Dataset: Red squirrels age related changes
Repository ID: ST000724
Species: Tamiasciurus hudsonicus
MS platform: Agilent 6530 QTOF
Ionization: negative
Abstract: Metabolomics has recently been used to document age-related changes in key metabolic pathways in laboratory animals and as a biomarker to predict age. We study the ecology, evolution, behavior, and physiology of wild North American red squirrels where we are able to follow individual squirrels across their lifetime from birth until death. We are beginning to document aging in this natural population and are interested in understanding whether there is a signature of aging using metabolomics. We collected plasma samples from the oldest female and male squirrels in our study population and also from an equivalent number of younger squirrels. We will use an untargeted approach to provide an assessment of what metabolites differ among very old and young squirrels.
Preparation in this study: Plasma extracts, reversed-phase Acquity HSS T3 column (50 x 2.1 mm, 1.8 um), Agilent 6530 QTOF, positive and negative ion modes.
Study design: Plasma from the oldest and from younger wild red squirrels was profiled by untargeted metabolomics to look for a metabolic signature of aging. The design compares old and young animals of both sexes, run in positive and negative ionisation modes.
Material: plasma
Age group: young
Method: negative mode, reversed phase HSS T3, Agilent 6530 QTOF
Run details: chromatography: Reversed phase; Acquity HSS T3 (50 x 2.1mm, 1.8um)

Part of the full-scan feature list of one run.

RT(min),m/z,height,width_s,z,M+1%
23.19,349.236,3.1e3,5,-,-
23.19,527.394,3.1e3,3,-,-
23.19,165.895,2.2e3,6,-,-
23.19,168.029,2.0e3,3,-,-
23.19,461.325,1.9e3,4,-,-
23.19,115.921,1.9e3,9,-,-
23.19,162.839,1.8e3,5,-,-
23.19,155.006,1.8e3,3,-,-
23.19,160.842,1.7e3,5,-,-
23.19,339.191,1.7e3,5,-,-
23.20,573.452,1.1e4,3,1,45
23.20,593.478,1.0e4,2,1,45
23.20,491.359,1.0e4,4,1,42
23.20,501.395,8.5e3,3,1,36
23.20,179.056,8.4e3,4,-,-
23.20,433.234,7.9e3,3,-,-
23.20,575.466,7.5e3,3,1,39
23.20,591.463,7.3e3,2,1,43
23.20,577.482,5.7e3,3,1,41
23.20,215.032,5.5e3,5,-,-
23.20,637.395,5.2e3,3,1,39
23.20,161.045,4.9e3,4,-,-
23.20,624.426,4.8e3,3,-,-
23.20,499.379,4.6e3,3,1,36
23.20,401.270,4.0e3,3,-,-
23.20,303.231,3.7e3,3,-,-
23.20,740.524,3.3e3,4,1,52
23.20,269.248,3.3e3,4,-,-
23.20,207.051,3.2e3,4,-,-
23.20,227.200,3.0e3,2,-,-
23.20,225.062,2.9e3,4,-,-
23.20,98.939,2.9e3,10,-,-
23.20,317.223,2.5e3,4,-,-
23.20,89.025,2.4e3,3,-,-
23.20,217.030,2.1e3,5,-,-
23.20,299.255,2.0e3,3,-,-
23.20,521.416,2.0e3,3,-,-
23.20,437.359,1.8e3,3,-,-
23.20,635.431,1.8e3,2,-,-
23.20,134.046,1.7e3,5,-,-
23.21,337.153,8.3e3,6,1,19
23.21,629.552,8.1e3,3,1,48
23.21,463.328,8.0e3,2,1,31
23.21,729.624,7.6e3,2,1,47
23.21,445.319,5.1e3,3,-,-
23.21,371.253,2.7e3,2,-,-
23.21,687.573,2.3e3,4,-,-
23.21,451.368,2.2e3,3,-,-
23.21,639.523,2.1e3,3,-,-
23.22,692.482,6.7e3,3,-,-
23.22,411.138,6.1e3,5,-,-
23.22,659.435,5.5e3,4,1,46
23.22,680.496,4.6e3,3,1,55
23.22,413.135,4.4e3,6,-,-
23.22,409.137,3.8e3,4,-,-
23.22,601.205,3.4e3,6,1,53
23.22,946.731,3.3e3,3,1,65
23.22,745.509,2.3e3,3,-,-
23.22,662.436,2.2e3,5,-,-
23.22,839.470,1.8e3,5,-,-
23.22,825.469,1.7e3,4,-,-
23.22,708.464,1.2e4,4,1,59
23.22,470.198,9.7e3,4,1,35
23.22,669.461,6.4e3,4,1,34
23.22,413.207,6.2e3,5,-,-
23.22,684.458,4.7e3,3,1,55
23.22,487.227,4.3e3,6,-,-
23.22,398.215,2.5e3,4,-,-
23.22,477.197,2.3e3,6,1,30
23.22,587.201,2.0e3,5,-,-
23.23,446.190,1.2e4,3,1,32
23.23,460.170,7.6e3,3,1,36
23.23,907.728,6.7e3,3,1,63
23.23,725.492,5.7e3,4,1,48
23.23,895.771,5.7e3,3,1,67
23.23,963.756,3.9e3,3,1,65
23.23,440.157,3.6e3,3,1,31
23.23,957.738,3.5e3,3,1,52
23.23,719.476,3.2e3,4,1,49
23.23,648.469,3.1e3,3,-,-
23.23,649.470,2.6e3,3,-,-
23.23,762.474,2.6e3,3,1,49
23.23,727.480,2.3e3,4,-,-
23.23,429.192,2.2e3,4,-,-
23.23,889.754,2.1e3,2,1,84
23.23,975.713,1.8e3,2,1,55
23.24,666.454,4.1e3,4,-,-
23.24,647.475,3.0e3,4,-,-
23.24,667.456,2.9e3,3,1,45
23.24,481.210,2.6e3,3,1,33
23.24,715.466,2.3e3,4,-,-
23.27,423.164,4.9e3,3,-,-
23.27,431.195,9.1e3,3,1,30
23.27,818.552,3.2e3,3,1,49
23.27,593.364,2.8e3,3,-,-
23.28,635.408,2.0e3,4,1,51
23.29,637.390,3.7e3,3,1,45
23.30,536.373,5.9e3,4,1,36
23.30,613.218,1.8e3,5,-,-
23.31,409.206,9.0e3,3,1,43
23.31,692.417,7.0e3,4,-,-
23.31,428.181,5.6e3,4,1,40
23.31,367.238,4.8e3,4,-,-
23.31,496.214,4.7e3,4,1,52
23.31,439.217,3.6e3,4,1,37
23.31,641.549,3.3e3,3,1,50
23.31,702.490,2.9e3,3,1,63
23.31,760.401,2.6e3,4,-,-
23.31,486.191,1.8e3,5,-,-
23.32,746.517,1.2e4,3,1,56
23.32,614.396,8.3e3,4,1,35
23.32,359.296,7.3e3,3,1,33
23.32,345.256,6.6e3,4,1,24
23.32,447.183,6.1e3,4,-,-
23.32,438.208,5.6e3,4,-,-
23.32,445.255,5.3e3,4,-,-
23.32,459.212,5.2e3,4,-,-
23.32,721.498,4.9e3,4,1,55
23.32,355.285,4.6e3,3,1,24
23.32,888.707,3.2e3,3,-,-
23.32,472.206,3.1e3,4,1,42
23.32,437.153,2.7e3,3,-,-
23.32,513.242,2.6e3,4,1,29
23.32,682.386,2.5e3,3,-,-
23.32,693.431,2.2e3,4,-,-
23.32,507.234,2.0e3,4,-,-
23.32,691.502,1.8e3,5,-,-
23.32,369.241,1.7e3,4,-,-
23.32,449.181,4.8e3,4,-,-
23.32,458.218,3.5e3,4,-,-
23.32,627.225,2.4e3,4,1,52
23.32,451.182,1.7e3,4,-,-
23.36,650.440,5.3e3,3,1,38
23.37,102.948,2.0e3,7,-,-
23.37,470.237,1.8e3,3,-,-
23.37,242.943,1.7e3,45,-,-
23.38,381.331,3.3e3,3,-,-
23.38,469.261,2.2e3,10,-,-
23.38,165.896,2.0e3,4,-,-
23.38,168.029,2.0e3,4,-,-
23.38,617.424,2.0e3,2,-,-
23.38,365.252,1.8e3,4,-,-
23.39,491.360,1.0e4,3,1,39
23.39,391.287,6.7e3,3,1,25
23.39,173.930,5.6e3,5,-,-
23.39,119.908,4.8e3,6,-,-
23.39,477.307,4.5e3,4,1,33
23.39,355.320,4.4e3,2,-,-
23.39,393.272,3.7e3,2,1,25
23.39,449.314,3.5e3,4,1,35
23.39,145.925,3.5e3,20,-,-
23.39,161.045,3.2e3,3,-,-
23.39,575.466,3.1e3,3,-,-
23.39,481.333,2.9e3,4,-,-
23.39,461.363,2.9e3,2,-,-
23.39,593.478,2.8e3,3,1,52
23.39,573.441,2.6e3,3,-,-
23.39,101.024,2.5e3,5,-,-
23.39,165.894,2.4e3,5,-,-
23.39,207.053,2.2e3,3,-,-
23.39,197.023,2.1e3,6,-,-
23.39,329.268,2.1e3,2,-,-
23.39,439.377,1.9e3,3,-,-
23.39,503.410,1.7e3,3,-,-
23.39,151.040,1.7e3,3,-,-
23.39,301.228,1.7e3,2,-,-
23.39,242.067,1.6e3,3,-,-
23.39,303.233,1.6e3,3,-,-
23.40,227.200,2.7e3,3,-,-
23.40,529.425,2.3e3,3,-,-
23.40,121.904,1.9e3,6,-,-
23.41,335.295,3.9e3,5,1,25
23.43,910.570,2.3e3,3,1,48
23.43,920.594,2.0e3,4,1,44
23.43,763.560,1.7e3,4,-,-
23.45,433.236,6.6e3,27,1,23
23.45,385.311,4.5e3,3,1,30
23.45,423.348,2.5e3,3,-,-
23.45,138.894,2.0e3,5,-,-
23.46,663.276,2.1e3,15,1,34
23.47,705.519,4.0e3,3,-,-
23.47,593.409,1.9e3,2,-,-
23.48,132.940,2.3e3,11,-,-
23.48,740.498,2.2e3,4,-,-
23.48,561.380,1.7e3,3,-,-
23.49,281.248,1.2e4,3,1,18
23.49,119.036,1.2e4,4,1,8
23.49,283.264,1.1e4,3,1,18
23.49,491.359,9.0e3,3,1,41
23.49,279.233,8.6e3,3,1,21
23.49,255.232,7.6e3,3,1,16
23.49,163.898,6.3e3,9,-,-
23.49,529.426,3.7e3,3,1,31
23.49,311.293,2.8e3,2,-,-
23.49,197.023,2.5e3,4,-,-
23.49,575.465,2.5e3,3,-,-
23.49,449.314,2.3e3,3,-,-
23.49,393.170,2.2e3,19,-,-
23.49,309.279,2.2e3,2,-,-
23.49,337.159,2.2e3,5,-,-
23.49,207.051,1.8e3,3,-,-
23.49,168.031,1.8e3,4,-,-
23.50,323.295,8.7e3,3,1,21
23.50,391.286,4.5e3,3,1,27
23.50,161.045,2.7e3,3,-,-
23.50,227.199,1.8e3,3,-,-
23.51,716.487,5.7e3,4,1,52
23.51,481.330,3.2e3,5,1,45
23.53,638.438,2.3e3,6,-,-
23.53,844.567,2.2e3,4,1,57
23.53,597.299,1.6e3,9,-,-
23.56,687.276,1.6e3,21,-,-
23.57,748.517,2.8e3,4,1,50
23.57,136.893,5.4e3,28,-,-
23.57,652.454,2.9e3,4,1,47
23.57,361.310,2.7e3,4,1,29
23.57,731.530,1.6e3,4,-,-
23.58,758.538,2.3e3,5,1,55
23.58,132.939,1.8e3,7,-,-
23.59,761.543,2.6e3,5,1,57
23.60,846.583,4.4e3,4,1,45
23.60,924.581,2.1e3,3,1,56
23.60,348.948,1.8e3,10,-,-
23.60,132.942,1.7e3,6,-,-
23.61,934.611,1.9e3,4,1,78
23.62,752.556,1.9e3,5,-,-
23.65,692.488,2.4e3,4,-,-
23.65,489.214,1.8e3,17,-,-
23.66,787.523,6.3e3,4,1,47
23.66,777.493,2.4e3,5,-,-
23.67,750.547,9.2e3,3,1,53
23.67,459.226,9.1e3,3,1,30
23.67,709.506,8.2e3,4,1,42
23.67,379.283,6.8e3,3,1,27
23.67,449.198,5.5e3,4,1,30
23.67,440.224,4.4e3,4,-,-
23.67,498.230,4.2e3,4,1,44
23.67,749.545,4.0e3,4,-,-
23.67,629.239,3.1e3,4,1,52
23.67,474.221,3.1e3,4,1,42
23.67,855.509,2.6e3,4,1,44
23.67,430.195,2.6e3,4,1,44
23.67,470.266,2.5e3,4,1,35
23.67,615.235,2.5e3,4,-,-
23.67,411.221,2.3e3,4,-,-
23.67,447.269,2.3e3,3,-,-
23.67,439.170,2.3e3,3,-,-
23.67,369.252,2.3e3,3,-,-
23.67,347.272,2.3e3,3,1,26
23.67,357.301,1.8e3,4,-,-
23.67,488.203,1.7e3,4,-,-
23.67,725.523,1.7e3,3,1,58
23.67,460.229,2.8e3,4,-,-
23.67,792.539,1.9e3,5,-,-
23.69,182.899,1.8e3,22,-,-
23.70,387.326,1.6e3,4,-,-
23.71,642.428,4.5e3,3,1,42
23.71,386.237,2.4e3,15,-,-
23.71,858.524,1.9e3,28,-,-
23.71,132.941,1.7e3,6,-,-
23.72,348.951,2.4e3,4,-,-
23.73,485.245,3.9e3,2,-,-
23.73,752.544,2.5e3,4,1,50
23.73,475.214,2.4e3,3,-,-
23.73,466.240,2.3e3,3,-,-
23.73,477.212,2.3e3,3,1,31
23.73,405.300,2.1e3,3,1,29
23.73,373.288,1.9e3,3,-,-
23.73,456.216,1.7e3,10,-,-
23.74,510.267,1.1e4,3,1,37
23.74,524.251,2.3e3,3,-,-
23.74,487.239,1.8e3,3,-,-
23.74,500.238,1.6e3,4,-,-
23.76,813.538,1.2e4,4,1,49
23.76,718.502,8.2e3,4,-,-
23.76,772.555,5.3e3,4,1,44
23.76,762.536,4.9e3,3,-,-
23.76,684.408,3.2e3,12,1,53
23.76,804.522,2.2e3,2,-,-
23.76,871.502,2.0e3,3,1,50
23.77,881.524,5.1e3,4,1,52
23.77,949.512,2.5e3,4,1,47
23.77,764.532,2.0e3,5,-,-
23.77,831.497,1.8e3,3,1,79
23.77,805.514,1.8e3,3,1,54
23.77,842.553,1.7e3,5,1,56
23.77,194.925,1.8e3,22,-,-
23.78,148.929,1.7e3,17,-,-
23.79,886.546,2.5e3,5,1,63
23.80,818.555,9.9e3,4,1,53
23.80,710.593,2.6e3,3,1,47
23.80,348.947,2.6e3,4,-,-
23.80,808.527,2.2e3,4,1,51
23.81,833.547,3.8e3,3,1,57
23.81,755.547,3.3e3,4,-,-
23.82,173.959,4.8e3,27,-,-
23.82,775.559,1.8e3,5,1,52
23.82,611.407,1.7e3,4,-,-
23.82,750.528,1.7e3,4,1,57
23.82,760.556,1.6e3,3,1,57
23.82,138.894,2.7e3,21,-,-
23.83,721.548,2.4e3,4,1,46
23.83,221.904,1.8e3,15,-,-
23.86,869.526,6.0e3,4,1,52
23.86,822.530,3.8e3,4,1,52
23.87,791.510,4.6e3,4,1,45
23.87,763.560,4.1e3,3,1,45
23.87,859.502,2.8e3,5,1,48
23.87,937.513,2.7e3,4,1,51
23.87,863.514,2.0e3,3,1,54
23.90,363.326,3.5e3,4,1,29
23.90,446.377,2.9e3,3,1,35
23.90,118.924,2.1e3,6,-,-
23.91,325.308,4.1e3,3,-,-
23.91,489.216,2.6e3,11,1,28
23.91,132.939,2.4e3,7,-,-
23.91,327.186,2.3e3,9,-,-
23.91,115.920,2.3e3,3,-,-
23.91,579.442,1.7e3,4,1,44
23.91,197.022,1.7e3,4,-,-
23.91,115.955,1.6e3,6,-,-
23.92,163.898,8.5e3,8,-,-
23.92,129.936,8.1e3,7,-,-
23.92,119.908,6.8e3,9,1,11
23.92,798.529,6.2e3,4,1,47
23.92,134.865,2.9e3,34,-,-
23.92,215.033,2.1e3,4,-,-
23.92,170.871,1.7e3,5,-,-
23.92,866.517,1.7e3,5,1,52
23.92,591.393,6.0e3,3,1,35
23.92,165.895,3.4e3,9,-,-
23.92,205.840,3.1e3,5,-,-
23.92,162.839,2.8e3,5,-,-
23.92,160.842,2.8e3,5,-,-
23.92,592.396,2.2e3,3,1,42
23.92,131.047,2.0e3,5,-,-
23.92,153.868,1.8e3,14,-,-
23.93,132.869,2.5e3,50,-,-
23.93,207.837,2.5e3,9,-,-
23.93,352.917,2.2e3,23,-,-
23.93,159.946,2.2e3,13,-,-
23.93,180.972,2.0e3,63,-,-
23.94,201.889,2.1e3,5,-,-
23.95,842.516,7.1e3,5,1,51
23.95,173.958,6.0e3,9,-,-
23.95,764.504,5.7e3,4,1,46
23.95,174.956,4.7e3,69,-,-
23.95,910.501,3.3e3,4,1,59
23.95,565.369,3.1e3,3,-,-
23.95,832.493,2.0e3,3,-,-
23.95,544.449,1.7e3,4,1,37
23.96,362.946,5.7e3,23,-,-
23.96,744.565,5.1e3,5,1,53
23.96,348.948,3.1e3,9,-,-
23.96,735.540,2.2e3,4,-,-
23.96,736.528,2.1e3,4,1,69
23.97,744.562,5.7e3,5,1,48
23.98,759.566,3.5e3,4,-,-
23.98,916.533,2.0e3,5,1,61
23.98,760.552,2.0e3,4,-,-
23.98,827.557,1.8e3,9,1,66
23.99,848.545,8.9e3,5,1,55
23.99,812.547,3.3e3,4,1,52
23.99,351.327,3.0e3,3,-,-
23.99,770.537,2.8e3,5,1,70
23.99,838.519,2.2e3,5,1,53
24.01,146.924,4.3e3,11,-,-
24.01,192.928,4.1e3,13,-,-
24.02,814.519,6.1e3,6,-,-
24.02,207.923,3.2e3,24,1,14
24.02,138.895,2.4e3,6,-,-
24.02,428.186,2.3e3,7,1,44
24.02,882.506,2.2e3,7,-,-
24.02,194.926,2.0e3,8,-,-
24.02,363.947,1.9e3,23,-,-
24.02,255.232,1.7e3,6,-,-
24.02,736.512,1.7e3,3,-,-
24.02,892.533,5.8e3,7,1,57
24.02,203.972,3.6e3,10,1,16
24.02,746.538,3.5e3,4,-,-
24.02,960.520,2.7e3,7,1,53
24.02,376.927,2.1e3,23,-,-
24.02,428.189,1.8e3,6,-,-
24.03,231.931,4.6e3,12,-,-
24.04,898.562,8.7e3,3,1,60
24.04,966.546,1.9e3,3,1,60
24.05,868.533,7.1e3,4,1,54
24.05,790.519,6.8e3,4,1,44
24.05,936.519,2.5e3,3,1,56
24.05,735.562,1.8e3,4,-,-
24.06,883.540,5.1e3,6,1,52
24.06,873.514,1.6e3,6,-,-
24.07,805.528,3.7e3,7,-,-
24.07,835.523,1.7e3,8,-,-
24.07,580.495,4.4e3,4,1,40
24.07,836.545,4.3e3,5,1,46
24.07,820.567,2.8e3,5,1,51
24.07,681.530,2.2e3,6,-,-
24.07,724.608,2.0e3,6,1,51
24.07,807.527,2.0e3,5,1,44
